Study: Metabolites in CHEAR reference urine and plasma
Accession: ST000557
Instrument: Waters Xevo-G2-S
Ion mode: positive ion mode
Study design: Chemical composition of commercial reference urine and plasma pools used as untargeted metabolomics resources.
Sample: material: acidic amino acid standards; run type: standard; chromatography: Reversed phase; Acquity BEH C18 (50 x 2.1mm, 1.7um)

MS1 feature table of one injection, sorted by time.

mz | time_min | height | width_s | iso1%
312.004 | 7.90 | 7.4e2 | 18 | -
351.258 | 7.90 | 6.0e2 | 12 | -
290.006 | 7.90 | 5.6e2 | 11 | -
389.226 | 7.90 | 4.1e2 | 10 | -
480.365 | 7.90 | 3.7e2 | 9 | -
498.897 | 7.92 | 7.8e2 | 18 | -
589.420 | 7.92 | 5.2e2 | 8 | -
447.246 | 7.92 | 4.9e2 | 6 | -
363.264 | 7.92 | 4.6e2 | 10 | -
360.182 | 7.94 | 9.0e2 | 8 | -
582.590 | 7.94 | 8.3e2 | 13 | -
628.501 | 7.94 | 8.0e2 | 6 | -
378.331 | 7.94 | 7.9e2 | 6 | -
368.444 | 7.94 | 7.9e2 | 5 | -
471.312 | 7.94 | 7.5e2 | 6 | -
364.331 | 7.94 | 7.1e2 | 16 | -
230.131 | 7.94 | 5.8e2 | 13 | -
306.898 | 7.94 | 5.2e2 | 10 | -
551.347 | 7.94 | 4.0e2 | 8 | -
365.276 | 7.94 | 3.7e2 | 9 | -
399.246 | 7.95 | 1.0e3 | 9 | -
612.493 | 7.95 | 1.0e3 | 5 | -
149.085 | 7.95 | 9.6e2 | 6 | -
230.140 | 7.95 | 9.4e2 | 8 | -
123.966 | 7.95 | 8.7e2 | 11 | -
559.514 | 7.95 | 8.3e2 | 14 | -
167.158 | 7.95 | 7.5e2 | 21 | -
504.331 | 7.95 | 6.5e2 | 7 | -
192.141 | 7.95 | 6.2e2 | 11 | -
473.389 | 7.95 | 6.2e2 | 7 | -
357.283 | 7.95 | 6.0e2 | 10 | -
559.376 | 7.95 | 5.3e2 | 8 | -
537.556 | 7.95 | 5.2e2 | 9 | -
358.178 | 7.95 | 4.0e2 | 7 | -
384.339 | 7.95 | 3.7e2 | 18 | -
473.367 | 7.95 | 3.7e2 | 10 | -
253.060 | 7.97 | 8.7e2 | 9 | -
582.568 | 7.97 | 7.3e2 | 13 | -
214.969 | 7.97 | 6.1e2 | 4 | -
537.011 | 7.97 | 5.6e2 | 9 | -
207.159 | 7.97 | 5.6e2 | 13 | -
510.430 | 7.97 | 3.3e2 | 5 | -
524.421 | 7.99 | 1.1e3 | 4 | -
102.129 | 7.99 | 9.7e2 | 13 | -
593.595 | 7.99 | 9.6e2 | 5 | -
265.962 | 7.99 | 9.1e2 | 7 | -
457.327 | 7.99 | 8.9e2 | 10 | -
615.572 | 7.99 | 6.9e2 | 6 | -
494.391 | 7.99 | 6.3e2 | 8 | -
639.632 | 7.99 | 5.2e2 | 4 | -
588.584 | 8.01 | 9.8e2 | 6 | -
686.431 | 8.01 | 8.0e2 | 10 | -
608.384 | 8.01 | 7.9e2 | 5 | -
556.274 | 8.70 | 3.3e2 | 10 | -
556.301 | 8.70 | 7.6e1 | 7 | -
557.282 | 9.62 | 1.7e2 | 7 | -
556.254 | 9.67 | 6.8e1 | 12 | -
